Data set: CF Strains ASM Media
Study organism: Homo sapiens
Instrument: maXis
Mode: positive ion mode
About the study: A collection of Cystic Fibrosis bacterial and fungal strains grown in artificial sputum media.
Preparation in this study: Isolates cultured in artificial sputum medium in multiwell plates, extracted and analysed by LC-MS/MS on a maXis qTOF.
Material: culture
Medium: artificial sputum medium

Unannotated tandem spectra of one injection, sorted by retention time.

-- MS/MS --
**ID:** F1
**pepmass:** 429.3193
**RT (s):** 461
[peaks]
• 429.3168[999]
• 324.3265[175]
• 220.2196[149]
• 313.0533[140]
• 168.1166[123]
• 117.1398[120]
• 157.0769[118]
• 145.0467[114]
• 309.2767[114]
• 358.8469[114]
• 310.7504[109]
• 170.1615[103]
• 186.0428[103]
• 399.9396[99]
• 296.8062[96]
• 281.0453[94]
• 311.2902[92]
• 144.0831[90]
• 407.3599[88]
• 312.3222[83]
• 369.9840[83]
• 308.6829[79]

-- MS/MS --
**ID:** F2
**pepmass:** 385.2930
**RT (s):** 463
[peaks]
• 385.2925[999]
• 324.3238[158]
• 110.0330[148]
• 280.2662[104]
• 264.1970[80]
• 252.2669[75]
• 264.3004[75]
• 271.8347[67]
• 324.3594[60]
• 338.3110[59]
• 264.2681[57]
• 343.7254[57]
• 378.8617[55]
• 282.2665[50]
• 351.1842[39]

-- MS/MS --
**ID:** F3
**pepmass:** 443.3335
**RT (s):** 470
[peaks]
• 443.3331[999]
• 302.2935[141]
• 208.1275[126]
• 102.1052[116]
• 238.0628[112]
• 238.1486[112]
• 284.2718[112]
• 340.3169[109]
• 283.2547[101]
• 399.2401[101]
• 103.0918[99]
• 165.0864[89]
• 315.1317[89]
• 212.8369[86]
• 217.1711[86]
• 441.4146[84]
• 398.3152[83]
• 333.2402[81]
• 341.3337[79]
• 440.4137[79]
• 282.3029[78]
• 115.0344[76]

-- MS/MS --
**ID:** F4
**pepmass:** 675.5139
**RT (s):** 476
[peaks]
• 321.2396[999]
• 377.2678[364]
• 378.2670[190]
• 322.2419[164]
• 133.0917[71]
• 323.2484[66]
• 379.2764[65]
• 400.9259[58]
• 321.2020[54]
• 376.2411[52]
• 136.1430[50]
• 313.3587[50]
• 124.8951[48]
• 321.2982[48]
• 158.9960[47]
• 319.2313[47]
• 325.1435[47]
• 138.0468[46]
• 292.8570[46]
• 343.2213[46]
• 320.1625[44]
• 203.1251[43]

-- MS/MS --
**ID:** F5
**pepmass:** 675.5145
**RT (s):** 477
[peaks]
• 321.2402[999]
• 377.2671[497]
• 322.2428[168]
• 378.2740[165]
• 436.3104[84]
• 308.6690[78]
• 140.8992[77]
• 226.0394[75]
• 305.0148[73]
• 319.2283[73]
• 249.1132[68]
• 350.2310[68]
• 247.1999[67]
• 280.1729[66]
• 303.1688[63]
• 87.0464[61]
• 577.4980[61]
• 304.3640[60]
• 576.3235[57]
• 451.1817[56]
• 376.2493[55]
• 209.1298[53]

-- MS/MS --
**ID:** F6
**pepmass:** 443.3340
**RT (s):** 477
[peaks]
• 443.3333[999]
• 284.2738[124]
• 441.4074[116]
• 125.0953[112]
• 178.1755[107]
• 142.9690[104]
• 263.2285[104]
• 237.1498[103]
• 258.2629[99]
• 128.0697[96]
• 177.1263[93]
• 297.2997[93]
• 283.2644[88]
• 99.0275[84]
• 115.9595[84]
• 134.9304[84]
• 340.3126[84]
• 260.1126[79]
• 232.0985[78]
• 373.1069[76]
• 341.1908[74]
• 142.9500[73]

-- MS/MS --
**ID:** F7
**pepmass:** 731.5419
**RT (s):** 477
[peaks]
• 184.0745[999]
• 377.2655[580]
• 378.2694[216]
• 591.5291[135]
• 589.5440[117]
• 343.2180[108]
• 337.2733[88]
• 313.3525[85]
• 344.1677[84]
• 314.3702[81]
• 163.0141[77]
• 279.0528[75]
• 123.1133[71]
• 322.1862[70]
• 362.9633[70]
• 377.3502[70]
• 380.2751[70]
• 200.9130[69]
• 125.0019[66]
• 306.3161[66]
• 361.1779[66]
• 383.3008[66]

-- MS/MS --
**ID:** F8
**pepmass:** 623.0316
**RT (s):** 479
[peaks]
• 540.0071[999]
• 475.9898[788]
• 623.0355[669]
• 255.2307[615]
• 477.9896[596]
• 413.9813[586]
• 125.9884[546]
• 411.9900[542]
• 558.0137[482]
• 373.9620[478]
• 353.9499[344]
• 274.9274[330]
• 477.0210[320]
• 620.4498[320]
• 391.9736[315]
• 619.4243[295]
• 168.0137[290]
• 173.0783[290]
• 541.0238[281]
• 289.9527[276]
• 522.3737[276]
• 619.4623[276]

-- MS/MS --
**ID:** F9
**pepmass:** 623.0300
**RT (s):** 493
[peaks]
• 540.0070[999]
• 623.0314[780]
• 455.9803[656]
• 439.4136[433]
• 540.0601[395]
• 222.1266[385]
• 292.9424[385]
• 351.0277[347]
• 311.9698[333]
• 424.5080[328]
• 289.9486[323]
• 295.2195[319]
• 438.8013[319]
• 261.1396[314]
• 453.7630[304]
• 195.0980[300]
• 431.2431[285]
• 497.3121[281]
• 153.0055[266]
• 192.0695[266]
• 207.0710[266]
• 241.1493[266]

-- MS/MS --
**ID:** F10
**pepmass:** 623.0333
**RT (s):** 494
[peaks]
• 558.0192[999]
• 540.0071[981]
• 623.0314[981]
• 621.4427[502]
• 477.9846[428]
• 265.1379[364]
• 577.0012[336]
• 305.1725[327]
• 519.2432[327]
• 331.9680[304]
• 455.9919[299]
• 89.0646[295]
• 351.9603[276]
• 398.9703[276]
• 457.6625[272]
• 497.4093[272]
• 53.0669[267]
• 540.9495[267]
• 539.7480[258]
• 223.0933[253]
• 621.1570[253]
• 201.1046[249]

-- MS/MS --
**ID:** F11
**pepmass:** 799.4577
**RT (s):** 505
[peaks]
• 353.2663[999]
• 184.0741[592]
• 228.1363[177]
• 373.2336[166]
• 354.2739[154]
• 795.2822[148]
• 443.1047[142]
• 121.0488[130]
• 469.2704[125]
• 120.9679[117]
• 140.9076[115]
• 454.2245[113]
• 471.2425[113]
• 223.2685[109]
• 431.3048[109]
• 339.3720[105]
• 241.1275[103]
• 301.1922[101]
• 470.2591[99]
• 661.6249[99]
• 138.9076[97]
• 149.1330[97]

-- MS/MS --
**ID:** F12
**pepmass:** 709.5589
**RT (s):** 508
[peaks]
• 353.2669[999]
• 379.2834[664]
• 380.2849[201]
• 354.2715[177]
• 355.2746[119]
• 381.2878[72]
• 349.2083[69]
• 80.9498[55]
• 233.1933[50]
• 191.8025[49]
• 379.1715[47]
• 465.3796[47]
• 194.1330[46]
• 364.3245[44]
• 377.2888[44]
• 707.5166[44]
• 349.2664[44]
• 282.2767[43]
• 380.3301[43]
• 275.1451[42]
• 147.0841[41]
• 281.1490[41]

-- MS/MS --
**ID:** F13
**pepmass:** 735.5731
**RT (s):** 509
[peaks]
• 184.0736[999]
• 379.2812[451]
• 349.2146[154]
• 185.0813[128]
• 380.2839[119]
• 379.1986[62]
• 735.5630[56]
• 544.5020[50]
• 95.0837[48]
• 637.2079[47]
• 104.1057[47]
• 681.4346[44]
• 142.9406[43]
• 407.3203[43]
• 493.1762[43]
• 133.0828[42]
• 333.2227[42]
• 184.1122[41]
• 310.9435[41]
• 344.8690[41]
• 186.0794[40]
• 325.1978[40]

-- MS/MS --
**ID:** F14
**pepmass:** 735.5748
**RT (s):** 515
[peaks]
• 379.2829[999]
• 184.0746[828]
• 380.2879[225]
• 735.5721[33]
• 185.0770[29]
• 377.6556[29]
• 176.0461[28]
• 125.0042[27]
• 245.0358[27]
• 169.0667[27]
• 375.2246[26]
• 313.3633[26]
• 591.5315[25]
• 381.2870[25]
• 440.3935[25]
• 87.0465[24]
• 315.1181[24]
• 410.2542[23]
• 679.4319[23]
• 184.0298[23]
• 256.8212[23]
• 706.2949[23]

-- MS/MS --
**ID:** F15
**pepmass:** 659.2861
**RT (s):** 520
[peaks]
• 659.2825[999]
• 551.3250[244]
• 439.2005[184]
• 97.1023[146]
• 267.1320[142]
• 382.2620[138]
• 333.9736[127]
• 350.3199[123]
• 353.0636[121]
• 371.1623[121]
• 328.3161[119]
• 458.3300[115]
• 530.3676[111]
• 581.4787[111]
• 348.8853[108]
• 391.1692[106]
• 495.2646[106]
• 526.1689[106]
• 95.0855[104]
• 140.0674[104]
• 277.0339[104]
• 465.3616[104]

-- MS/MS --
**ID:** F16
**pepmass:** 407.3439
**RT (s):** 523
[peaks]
• 407.3413[999]
• 184.0745[218]
• 264.2705[198]
• 265.2787[165]
• 82.0318[128]
• 184.0959[122]
• 81.0660[117]
• 97.0652[109]
• 124.9998[107]
• 98.9880[105]
• 147.1178[99]
• 180.1018[99]
• 195.1090[95]
• 196.0960[86]
• 205.0621[86]
• 292.7825[80]
• 155.9579[72]
• 179.0709[72]
• 394.3464[72]
• 149.0214[64]
• 364.2673[62]
• 222.2036[56]

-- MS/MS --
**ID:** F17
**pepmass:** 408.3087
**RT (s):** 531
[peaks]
• 184.0731[999]
• 182.0865[744]
• 250.1806[617]
• 224.1811[330]
• 266.1734[306]
• 124.9975[263]
• 94.0313[259]
• 181.0070[255]
• 185.0744[251]
• 195.0949[239]
• 206.1529[235]
• 164.0995[227]
• 251.1822[227]
• 339.2838[219]
• 365.3202[203]
• 178.1218[191]
• 264.2685[191]
• 265.2769[183]
• 281.0784[179]
• 142.0695[171]
• 168.0830[171]
• 235.0177[171]

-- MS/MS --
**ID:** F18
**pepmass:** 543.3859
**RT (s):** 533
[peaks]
• 543.3868[999]
• 217.2007[146]
• 156.0797[139]
• 254.2822[137]
• 160.1413[123]
• 284.3008[123]
• 302.1488[121]
• 184.1365[117]
• 242.2836[114]
• 203.0631[106]
• 540.5663[104]
• 175.1189[100]
• 257.2674[100]
• 245.1199[98]
• 306.2503[98]
• 343.2209[98]
• 540.5294[98]
• 504.5119[92]
• 172.0026[87]
• 243.0856[87]
• 261.1751[87]
• 267.2675[85]

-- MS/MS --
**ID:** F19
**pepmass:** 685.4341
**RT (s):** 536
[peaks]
• 685.4343[999]
• 496.2624[133]
• 242.2832[120]
• 608.3904[104]
• 318.3299[85]
• 301.2133[84]
• 592.5319[84]
• 629.4032[84]
• 64.0400[76]
• 164.1148[76]
• 353.2768[76]
• 125.0930[75]
• 399.2442[72]
• 284.1262[71]
• 329.3148[71]
• 552.3218[70]
• 326.0690[68]
• 498.2563[68]
• 184.0698[66]
• 266.2006[66]
• 140.0651[65]
• 371.1761[65]

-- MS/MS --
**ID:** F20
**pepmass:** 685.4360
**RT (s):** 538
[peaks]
• 685.4342[999]
• 184.0724[249]
• 317.1999[126]
• 301.2115[101]
• 497.2700[81]
• 430.1953[79]
• 552.3381[79]
• 676.0793[74]
• 107.0488[72]
• 236.1561[71]
• 454.1104[71]
• 370.3362[69]
• 121.0532[68]
• 125.1042[67]
• 439.2053[65]
• 551.3184[65]
• 277.2130[63]
• 586.3311[63]
• 416.4820[61]
• 630.3766[61]
• 337.1822[59]
• 353.2885[59]

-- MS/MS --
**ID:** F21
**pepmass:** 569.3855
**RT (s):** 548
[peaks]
• 329.1744[999]
• 279.1937[954]
• 569.3909[278]
• 330.1793[191]
• 314.1793[187]
• 95.0875[176]
• 331.1769[167]
• 96.0923[154]
• 481.2432[154]
• 256.1938[152]
• 280.2006[148]
• 215.1751[137]
• 266.2623[137]
• 196.1794[132]
• 392.2608[132]
• 202.0586[130]
• 368.3543[130]
• 124.0813[126]
• 309.3259[126]
• 299.1431[124]
• 494.5186[124]
• 213.0837[119]

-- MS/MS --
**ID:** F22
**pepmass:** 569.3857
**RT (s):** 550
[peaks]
• 279.1923[999]
• 329.1770[786]
• 569.3887[279]
• 201.1639[194]
• 280.2017[194]
• 313.1786[165]
• 522.2510[144]
• 162.9685[139]
• 175.1110[137]
• 331.1755[137]
• 567.4865[137]
• 125.1309[135]
• 209.0800[135]
• 369.3460[133]
• 184.0690[131]
• 256.1716[131]
• 289.2457[128]
• 353.1650[128]
• 129.0705[126]
• 434.6513[126]
• 435.2317[126]
• 284.2974[122]

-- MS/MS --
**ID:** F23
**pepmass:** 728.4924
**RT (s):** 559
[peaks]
• 685.4351[999]
• 686.4329[274]
• 186.1240[225]
• 203.1252[210]
• 389.2665[187]
• 175.1304[172]
• 184.0742[169]
• 291.2184[167]
• 687.4438[138]
• 541.4490[128]
• 185.0735[125]
• 103.0778[123]
• 182.0195[121]
• 668.4252[121]
• 87.0439[116]
• 157.1044[108]
• 186.0727[105]
• 311.1045[105]
• 590.5412[105]
• 316.1243[103]
• 233.1779[98]
• 728.4863[98]

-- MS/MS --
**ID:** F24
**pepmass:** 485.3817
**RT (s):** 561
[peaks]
• 485.3800[999]
• 109.1049[138]
• 256.2606[136]
• 309.2595[130]
• 455.1782[128]
• 199.0997[125]
• 227.1243[119]
• 329.1743[115]
• 239.1622[113]
• 447.3746[113]
• 463.8709[113]
• 376.2003[108]
• 213.9725[104]
• 123.0427[100]
• 297.2619[100]
• 245.0418[96]
• 279.9900[96]
• 377.1919[89]
• 482.3933[89]
• 271.2613[85]
• 243.1598[83]
• 245.0885[81]

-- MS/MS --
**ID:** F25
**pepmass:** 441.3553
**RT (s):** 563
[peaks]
• 441.3551[999]
• 439.3773[189]
• 106.0557[169]
• 438.3698[159]
• 354.6836[145]
• 318.0893[139]
• 210.9392[135]
• 328.3060[129]
• 351.1211[127]
• 123.1157[125]
• 133.1057[125]
• 371.1516[117]
• 221.0762[111]
• 427.3553[109]
• 138.9056[107]
• 162.0513[102]
• 326.3027[100]
• 175.0190[96]
• 163.0143[90]
• 439.3097[90]
• 304.2187[88]
• 420.3736[88]

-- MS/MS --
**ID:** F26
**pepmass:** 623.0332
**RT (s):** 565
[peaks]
• 540.0047[999]
• 623.0384[528]
• 477.9860[500]
• 415.9651[431]
• 621.4146[375]
• 455.9830[293]
• 558.0134[243]
• 289.9425[235]
• 413.9787[232]
• 309.2876[228]
• 361.0384[225]
• 475.9999[221]
• 352.9533[218]
• 235.0818[214]
• 437.3991[214]
• 181.0234[207]
• 329.9467[207]
• 269.9371[203]
• 459.7447[200]
• 150.1154[193]
• 147.1250[189]
• 291.9328[185]

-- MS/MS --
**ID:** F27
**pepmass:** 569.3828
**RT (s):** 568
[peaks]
• 279.1928[999]
• 329.1757[664]
• 280.1942[325]
• 277.1761[255]
• 363.2696[231]
• 313.1759[221]
• 364.2590[188]
• 231.1724[173]
• 251.1436[154]
• 200.1322[147]
• 313.3308[147]
• 279.2316[142]
• 223.1137[140]
• 175.1132[137]
• 404.3159[132]
• 567.3580[132]
• 236.1250[130]
• 275.2763[130]
• 179.1104[128]
• 328.1638[128]
• 219.1792[125]
• 293.3195[125]

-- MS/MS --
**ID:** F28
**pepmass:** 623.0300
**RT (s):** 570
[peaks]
• 540.0061[999]
• 623.0284[987]
• 477.9896[372]
• 309.9505[255]
• 373.9631[249]
• 475.9917[237]
• 238.1117[219]
• 158.1199[216]
• 159.0773[216]
• 95.0835[213]
• 540.9897[204]
• 599.4321[201]
• 619.5324[189]
• 385.1706[186]
• 437.2406[183]
• 468.3379[183]
• 251.1469[180]
• 393.9719[180]
• 455.9794[177]
• 276.1676[174]
• 184.0740[171]
• 481.2975[168]

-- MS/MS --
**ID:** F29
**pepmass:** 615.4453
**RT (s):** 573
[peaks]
• 615.4436[999]
• 287.2039[87]
• 266.1814[76]
• 297.2895[76]
• 337.1603[75]
• 341.3011[73]
• 115.0729[72]
• 266.7460[72]
• 313.2893[69]
• 449.3152[69]
• 157.1244[67]
• 134.0867[66]
• 320.3301[65]
• 322.1935[64]
• 335.2166[64]
• 404.1689[64]
• 495.3591[64]
• 446.3033[62]
• 573.3641[62]
• 221.1175[61]
• 294.2060[61]
• 447.4253[61]

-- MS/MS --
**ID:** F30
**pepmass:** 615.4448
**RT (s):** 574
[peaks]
• 615.4445[999]
• 132.0824[114]
• 448.4054[107]
• 569.2589[101]
• 613.4406[93]
• 243.1227[86]
• 410.3224[82]
• 445.2624[82]
• 612.4045[82]
• 87.0463[80]
• 322.1899[77]
• 511.3064[77]
• 612.8965[77]
• 133.0918[76]
• 313.2892[76]
• 535.1354[76]
• 270.1820[74]
• 279.2388[74]
• 211.1354[73]
• 336.2191[73]
• 421.2499[73]
• 242.2958[71]

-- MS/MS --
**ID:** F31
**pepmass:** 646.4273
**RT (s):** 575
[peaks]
• 646.4282[999]
• 644.4212[214]
• 262.1423[203]
• 264.2690[191]
• 234.1489[177]
• 534.2972[175]
• 280.1550[164]
• 283.1187[154]
• 586.4115[146]
• 241.1029[142]
• 97.1024[136]
• 587.4019[136]
• 475.2872[134]
• 123.1200[129]
• 246.1634[129]
• 474.2811[129]
• 236.1622[127]
• 311.2028[125]
• 87.0436[121]
• 191.0900[121]
• 213.1708[121]
• 620.8998[119]

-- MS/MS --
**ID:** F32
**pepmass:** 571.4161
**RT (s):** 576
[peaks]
• 571.4144[999]
• 329.1691[110]
• 124.0834[99]
• 200.1247[95]
• 313.1787[85]
• 279.1953[79]
• 166.1251[76]
• 60.9585[73]
• 181.0553[73]
• 335.2136[73]
• 569.3792[73]
• 133.0848[72]
• 228.2052[72]
• 149.0771[70]
• 412.9920[70]
• 361.3024[69]
• 205.1188[67]
• 215.1458[65]
• 265.1605[65]
• 327.1719[65]
• 283.2858[63]
• 360.2226[63]

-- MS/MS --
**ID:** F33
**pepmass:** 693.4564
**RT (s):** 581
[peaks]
• 693.4543[999]
• 691.4591[326]
• 691.5142[287]
• 157.0994[186]
• 97.0632[183]
• 311.2904[181]
• 193.0846[172]
• 261.1620[170]
• 339.1999[153]
• 428.2060[150]
• 171.1042[148]
• 266.2493[148]
• 348.2918[148]
• 505.3390[148]
• 439.2884[145]
• 539.3973[145]
• 579.3769[145]
• 99.0790[142]
• 408.2151[142]
• 225.1079[137]
• 632.4593[137]
• 333.2042[134]

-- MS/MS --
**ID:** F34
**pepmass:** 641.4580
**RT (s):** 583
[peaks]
• 477.3157[999]
• 280.1521[300]
• 479.3290[215]
• 298.1598[211]
• 244.1363[181]
• 255.1227[181]
• 224.1337[173]
• 262.1482[168]
• 471.1852[166]
• 199.1053[160]
• 638.4724[153]
• 133.0849[149]
• 340.3541[149]
• 234.1502[147]
• 317.1831[147]
• 584.3895[147]
• 127.0168[141]
• 113.1300[136]
• 469.3058[134]
• 293.1737[132]
• 553.3970[130]
• 111.1220[128]

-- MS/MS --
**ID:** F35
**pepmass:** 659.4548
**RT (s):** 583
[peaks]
• 659.4592[999]
• 551.3311[282]
• 495.2655[268]
• 465.3465[252]
• 547.3376[224]
• 306.2048[205]
• 487.3076[187]
• 439.2128[177]
• 387.2298[167]
• 260.1735[165]
• 607.3958[165]
• 599.4379[159]
• 577.4576[151]
• 104.9897[143]
• 425.3081[139]
• 178.1622[135]
• 100.0827[133]
• 657.5642[133]
• 243.0730[127]
• 356.1484[127]
• 306.1457[121]
• 354.2116[119]

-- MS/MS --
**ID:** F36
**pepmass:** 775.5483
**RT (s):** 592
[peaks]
• 186.1220[999]
• 233.1739[456]
• 117.0920[438]
• 175.1345[399]
• 291.2238[316]
• 118.1186[160]
• 244.1685[156]
• 772.6245[156]
• 302.2003[150]
• 262.1909[146]
• 115.0728[144]
• 679.4504[140]
• 157.1031[138]
• 133.0884[134]
• 184.0773[134]
• 247.1154[134]
• 215.1378[130]
• 215.1663[130]
• 503.3321[130]
• 118.0970[128]
• 157.1243[128]
• 629.4966[128]

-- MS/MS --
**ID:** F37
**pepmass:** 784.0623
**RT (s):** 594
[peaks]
• 184.0744[999]
• 186.1247[247]
• 175.1343[220]
• 117.0913[169]
• 185.0791[149]
• 215.1500[146]
• 291.2176[115]
• 157.1169[107]
• 313.2051[94]
• 349.2595[86]
• 360.2610[69]
• 442.2729[69]
• 179.8913[68]
• 184.1231[67]
• 390.2686[67]
• 662.4575[66]
• 360.3327[65]
• 183.2125[64]
• 234.1779[62]
• 233.1919[61]
• 781.5829[61]
• 338.3442[60]

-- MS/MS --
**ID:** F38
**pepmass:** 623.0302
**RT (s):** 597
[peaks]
• 623.0249[999]
• 540.0090[669]
• 455.9952[495]
• 573.3825[371]
• 289.9388[334]
• 415.9726[322]
• 620.3585[310]
• 621.4130[310]
• 329.9608[302]
• 620.4077[298]
• 398.1883[282]
• 558.0151[282]
• 591.5065[282]
• 284.8202[278]
• 413.2627[278]
• 619.8397[274]
• 621.4492[274]
• 510.3040[270]
• 118.0926[258]
• 225.9347[246]
• 374.9635[246]
• 621.5037[246]

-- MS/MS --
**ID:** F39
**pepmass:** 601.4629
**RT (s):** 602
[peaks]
• 601.4642[999]
• 283.2654[131]
• 242.0664[123]
• 101.0613[116]
• 163.9110[109]
• 464.3841[109]
• 238.1239[108]
• 179.1051[94]
• 345.2042[94]
• 377.2144[94]
• 316.2440[93]
• 456.4379[91]
• 184.0686[89]
• 302.1688[89]
• 455.3174[89]
• 492.1557[89]
• 163.0722[88]
• 249.1410[86]
• 311.2583[86]
• 322.1750[86]
• 183.2227[85]
• 323.2498[85]

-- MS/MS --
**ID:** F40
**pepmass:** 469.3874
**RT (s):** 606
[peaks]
• 469.3875[999]
• 102.0933[37]
• 422.7119[36]
• 311.2940[35]
• 212.2373[35]
• 369.3537[34]
• 164.1481[29]
• 204.1039[29]
• 239.2423[29]
• 255.2498[28]
• 467.5352[28]
• 328.3995[26]
• 429.9767[26]
• 466.4049[26]
• 127.0953[25]
• 289.2626[25]
• 369.2925[25]
• 134.1097[24]
• 363.3081[24]
• 453.2762[24]
• 227.2006[22]
• 429.3134[22]

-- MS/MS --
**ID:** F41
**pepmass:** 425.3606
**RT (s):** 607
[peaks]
• 425.3612[999]
• 110.1038[76]
• 174.0602[70]
• 83.0883[61]
• 123.0824[58]
• 353.3964[58]
• 287.0791[56]
• 96.0903[55]
• 110.1372[54]
• 367.3505[52]
• 423.7585[51]
• 274.1039[49]
• 368.1510[48]
• 201.0426[47]
• 323.1609[46]
• 371.2737[45]
• 423.3494[45]
• 291.2058[44]
• 132.9886[43]
• 368.3799[42]
• 370.2900[42]
• 124.1255[39]

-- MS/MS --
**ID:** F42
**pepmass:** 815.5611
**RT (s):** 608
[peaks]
• 184.0725[999]
• 215.1427[658]
• 117.0932[553]
• 186.1250[459]
• 175.1313[407]
• 815.5602[290]
• 371.2392[258]
• 287.1734[203]
• 160.1437[198]
• 216.1442[198]
• 229.1461[196]
• 407.2877[193]
• 344.7837[190]
• 184.0014[183]
• 185.0748[183]
• 301.1921[183]
• 546.3769[175]
• 258.1638[172]
• 457.0333[172]
• 104.0974[170]
• 266.8107[167]
• 273.1888[164]

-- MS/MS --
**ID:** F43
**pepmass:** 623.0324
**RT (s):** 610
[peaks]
• 540.0054[999]
• 558.0211[753]
• 623.0297[688]
• 415.9768[567]
• 621.4403[525]
• 264.2741[497]
• 393.9735[437]
• 477.9921[409]
• 208.9025[362]
• 282.2827[358]
• 455.9906[339]
• 125.9927[316]
• 476.0041[306]
• 99.0729[302]
• 108.8558[302]
• 295.8341[302]
• 300.2942[302]
• 522.5364[302]
• 539.2997[302]
• 272.2506[297]
• 619.4461[297]
• 210.9243[293]

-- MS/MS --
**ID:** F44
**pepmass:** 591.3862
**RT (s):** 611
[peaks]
• 310.3121[999]
• 591.3868[694]
• 479.2578[560]
• 327.3362[379]
• 480.2614[369]
• 211.0579[362]
• 195.0650[305]
• 533.3755[292]
• 588.5478[280]
• 123.1198[211]
• 167.0703[196]
• 309.1333[181]
• 135.1035[166]
• 481.2783[166]
• 184.0767[164]
• 302.1692[164]
• 177.1129[161]
• 305.1573[161]
• 309.3252[161]
• 303.8887[159]
• 589.3856[159]
• 124.0567[156]

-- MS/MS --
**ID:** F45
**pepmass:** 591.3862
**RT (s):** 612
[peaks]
• 310.3125[999]
• 591.3933[515]
• 479.2605[389]
• 211.0617[295]
• 588.5605[256]
• 589.5581[219]
• 552.3605[173]
• 328.3416[171]
• 533.3867[163]
• 309.3271[149]
• 327.3391[143]
• 253.1389[138]
• 93.0765[133]
• 151.0740[118]
• 463.2503[113]
• 336.2226[111]
• 417.2853[110]
• 588.6674[110]
• 138.0656[108]
• 195.0645[108]
• 280.0964[108]
• 167.0719[104]

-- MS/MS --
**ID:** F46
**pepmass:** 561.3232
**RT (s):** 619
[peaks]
• 310.3110[999]
• 282.2798[653]
• 363.1688[334]
• 559.3807[326]
• 327.3372[193]
• 561.3290[173]
• 309.3243[158]
• 307.1120[143]
• 299.3072[132]
• 559.5134[129]
• 515.3117[119]
• 457.2670[110]
• 251.0432[94]
• 536.3774[74]
• 223.0665[70]
• 215.2567[69]
• 310.3615[68]
• 283.2911[64]
• 306.9217[63]
• 80.9461[62]
• 258.1190[62]
• 310.0604[62]

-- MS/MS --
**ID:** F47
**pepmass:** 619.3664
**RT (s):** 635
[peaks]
• 619.3647[999]
• 540.0062[279]
• 87.0463[193]
• 559.5107[186]
• 574.3682[170]
• 424.2864[165]
• 616.5709[165]
• 561.5068[159]
• 120.9853[156]
• 135.1174[147]
• 184.8922[147]
• 349.2048[145]
• 455.1864[145]
• 353.2655[143]
• 558.0095[140]
• 583.3787[140]
• 337.2329[138]
• 265.9962[136]
• 264.2681[129]
• 369.7966[125]
• 615.4133[125]
• 244.1712[120]

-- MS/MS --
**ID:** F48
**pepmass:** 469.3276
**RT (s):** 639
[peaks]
• 469.3263[999]
• 296.1425[538]
• 147.0142[496]
• 111.0466[489]
• 109.1029[462]
• 311.2905[448]
• 112.1112[441]
• 260.7832[434]
• 146.9081[427]
• 391.1830[420]
• 290.1253[413]
• 135.0090[379]
• 275.0923[379]
• 392.9503[338]
• 467.3694[338]
• 311.1187[324]
• 467.3363[324]
• 147.1154[317]
• 399.3081[317]
• 163.1513[310]
• 369.3613[310]
• 466.5466[303]

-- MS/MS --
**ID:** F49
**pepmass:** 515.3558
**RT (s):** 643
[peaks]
• 515.3533[999]
• 495.9066[156]
• 340.2177[144]
• 93.0725[129]
• 270.0148[125]
• 426.8282[123]
• 470.3659[123]
• 285.8069[119]
• 363.2882[117]
• 244.1553[113]
• 326.1582[113]
• 382.8051[113]
• 513.4311[109]
• 245.1191[107]
• 231.0723[105]
• 289.1770[101]
• 323.7896[99]
• 238.1330[97]
• 369.2343[97]
• 151.0981[95]
• 438.3422[95]
• 370.3363[93]

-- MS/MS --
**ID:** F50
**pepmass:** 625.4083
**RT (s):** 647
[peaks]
• 335.2170[999]
• 622.0245[303]
• 622.1037[204]
• 336.2231[200]
• 282.2755[187]
• 477.9856[173]
• 149.0598[138]
• 180.1492[132]
• 540.0059[128]
• 256.8202[126]
• 262.1967[124]
• 457.9674[113]
• 625.4128[113]
• 587.3402[107]
• 499.3605[106]
• 239.0537[102]
• 285.2860[102]
• 331.9590[102]
• 111.1216[100]
• 343.7795[100]
• 193.0508[98]
• 297.1651[98]

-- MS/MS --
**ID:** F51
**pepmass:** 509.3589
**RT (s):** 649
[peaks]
• 509.3547[999]
• 397.2394[237]
• 398.2386[210]
• 254.2750[149]
• 255.2300[134]
• 301.8163[130]
• 289.7928[126]
• 257.2697[118]
• 264.2641[111]
• 281.3014[109]
• 283.2719[109]
• 332.2498[109]
• 363.7782[109]
• 426.8034[109]
• 121.1338[107]
• 274.2744[107]
• 297.8785[107]
• 329.2817[105]
• 356.2013[105]
• 256.2603[103]
• 347.7867[103]
• 283.7940[101]

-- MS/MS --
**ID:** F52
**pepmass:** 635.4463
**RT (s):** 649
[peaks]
• 635.4471[999]
• 264.2678[612]
• 523.3207[417]
• 633.4359[350]
• 265.2716[299]
• 250.2519[244]
• 282.2767[221]
• 76.9284[126]
• 171.1064[115]
• 578.5050[115]
• 354.3729[111]
• 633.3859[111]
• 161.1259[110]
• 342.7633[106]
• 409.1781[101]
• 399.2593[100]
• 549.4747[100]
• 93.0648[98]
• 319.2202[98]
• 633.5659[98]
• 178.1724[96]
• 252.2599[96]

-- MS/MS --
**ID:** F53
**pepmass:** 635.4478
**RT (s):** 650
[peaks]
• 635.4468[999]
• 633.4302[435]
• 264.2698[427]
• 282.2868[279]
• 523.3162[247]
• 265.2708[220]
• 521.3114[182]
• 632.4026[165]
• 353.2501[148]
• 233.1895[144]
• 283.2820[137]
• 521.3688[133]
• 188.9303[131]
• 87.0502[129]
• 619.4874[129]
• 200.0879[127]
• 304.2698[127]
• 102.1272[125]
• 207.1076[120]
• 527.5554[120]
• 535.4239[120]
• 633.5867[120]

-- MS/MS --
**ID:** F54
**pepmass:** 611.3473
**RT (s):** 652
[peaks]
• 313.1810[999]
• 553.3875[495]
• 554.3937[256]
• 314.1862[227]
• 263.2023[101]
• 310.3069[96]
• 609.3421[85]
• 241.0741[83]
• 555.3881[73]
• 327.1757[72]
• 507.4122[71]
• 207.0966[69]
• 282.2837[65]
• 520.5260[65]
• 608.4606[64]
• 329.3366[62]
• 313.2434[61]
• 315.1875[59]
• 497.0726[58]
• 149.0626[57]
• 312.3259[56]
• 440.4724[56]

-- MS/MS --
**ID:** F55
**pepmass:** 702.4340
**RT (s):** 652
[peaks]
• 184.0743[999]
• 702.4337[983]
• 264.2715[458]
• 313.1831[377]
• 117.0989[311]
• 615.5123[303]
• 529.4256[287]
• 145.0898[282]
• 51.9663[266]
• 154.0325[266]
• 256.1620[258]
• 698.9335[258]
• 203.1196[250]
• 107.0878[237]
• 252.2718[237]
• 682.6020[237]
• 137.1259[233]
• 157.1294[233]
• 553.3708[233]
• 459.3695[229]
• 232.8290[225]
• 405.2874[221]

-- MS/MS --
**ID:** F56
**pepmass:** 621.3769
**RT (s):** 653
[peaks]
• 553.3883[999]
• 313.1815[856]
• 554.3874[536]
• 314.1885[486]
• 619.3652[399]
• 555.3892[171]
• 540.0054[136]
• 266.3080[132]
• 387.2420[118]
• 541.0042[114]
• 371.9754[109]
• 315.1725[107]
• 369.9654[105]
• 264.2585[103]
• 436.0493[101]
• 122.0109[97]
• 476.0060[97]
• 415.9712[96]
• 417.2493[96]
• 619.4401[96]
• 101.0696[94]
• 335.2542[94]

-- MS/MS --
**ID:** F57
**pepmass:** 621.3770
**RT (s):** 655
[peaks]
• 313.1814[999]
• 553.3885[971]
• 619.3696[887]
• 540.0154[391]
• 104.9999[315]
• 263.2028[282]
• 554.3961[260]
• 573.3698[257]
• 619.5692[237]
• 619.4519[201]
• 373.9792[187]
• 119.0820[181]
• 555.4099[167]
• 254.1585[165]
• 179.0230[156]
• 315.1738[156]
• 532.4167[154]
• 608.4609[151]
• 310.2708[142]
• 343.3349[142]
• 555.3727[142]
• 167.1851[140]

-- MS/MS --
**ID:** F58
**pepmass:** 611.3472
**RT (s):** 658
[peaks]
• 313.1820[999]
• 553.3934[662]
• 554.3940[380]
• 609.3470[275]
• 314.1822[123]
• 588.8563[89]
• 315.1735[87]
• 555.3915[81]
• 195.0676[78]
• 263.1944[75]
• 429.2889[75]
• 338.0115[70]
• 87.0446[66]
• 336.9123[66]
• 311.3188[62]
• 147.0287[58]
• 344.1718[58]
• 557.3937[56]
• 558.6099[56]
• 596.9006[56]
• 83.0594[55]
• 240.0548[55]

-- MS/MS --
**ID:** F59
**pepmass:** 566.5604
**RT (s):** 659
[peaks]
• 310.3113[999]
• 282.2815[902]
• 264.2705[741]
• 299.3070[318]
• 327.3338[289]
• 311.3153[197]
• 283.2694[177]
• 236.2082[170]
• 300.3064[152]
• 530.5198[148]
• 124.1143[141]
• 252.2712[139]
• 282.2400[135]
• 265.3325[131]
• 284.2959[128]
• 254.2727[122]
• 517.3146[122]
• 265.2750[115]
• 206.0826[110]
• 281.2888[110]
• 547.5446[108]
• 289.1884[104]

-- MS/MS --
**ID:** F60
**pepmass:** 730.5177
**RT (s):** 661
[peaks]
• 730.5237[999]
• 727.9750[313]
• 553.3853[225]
• 184.0770[217]
• 294.1405[210]
• 558.3685[208]
• 136.0480[193]
• 728.5011[188]
• 295.1374[176]
• 214.1296[171]
• 198.1864[164]
• 324.8535[159]
• 554.3889[156]
• 616.5027[151]
• 686.4522[149]
• 218.0774[147]
• 237.0727[147]
• 512.7231[147]
• 313.1773[144]
• 589.4686[144]
• 391.2831[142]
• 591.5600[137]

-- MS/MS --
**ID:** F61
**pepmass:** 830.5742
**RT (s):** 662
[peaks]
• 830.5732[999]
• 313.1846[168]
• 334.1744[168]
• 352.1769[163]
• 771.5417[140]
• 184.9301[138]
• 233.1232[128]
• 209.1786[122]
• 175.1334[119]
• 334.2245[119]
• 88.0470[115]
• 145.0898[111]
• 570.3831[111]
• 585.5606[111]
• 262.1716[109]
• 617.3975[109]
• 339.2877[100]
• 349.1640[98]
• 554.3843[96]
• 768.2599[96]
• 827.3615[96]
• 534.3168[94]

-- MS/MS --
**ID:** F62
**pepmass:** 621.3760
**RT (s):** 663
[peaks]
• 313.1797[999]
• 553.3902[844]
• 619.3687[401]
• 314.1840[276]
• 554.3917[227]
• 540.0230[201]
• 475.9990[189]
• 264.2694[182]
• 253.1072[144]
• 619.5986[138]
• 191.1036[131]
• 227.1045[125]
• 179.0043[123]
• 260.1606[121]
• 553.2659[121]
• 292.9149[119]
• 575.3740[119]
• 371.2583[117]
• 509.3661[117]
• 558.0209[115]
• 350.9381[110]
• 367.2819[110]

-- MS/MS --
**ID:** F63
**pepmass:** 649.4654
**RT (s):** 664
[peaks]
• 649.4616[999]
• 647.4396[590]
• 537.3412[242]
• 213.0779[171]
• 105.0009[134]
• 535.3237[104]
• 393.3719[80]
• 240.1408[78]
• 321.9151[78]
• 646.6284[77]
• 214.0745[75]
• 295.1409[71]
• 185.0816[70]
• 534.4021[69]
• 589.5381[69]
• 165.0534[68]
• 242.2927[66]
• 478.3112[65]
• 646.4384[65]
• 137.0608[64]
• 252.2700[64]
• 426.2174[64]
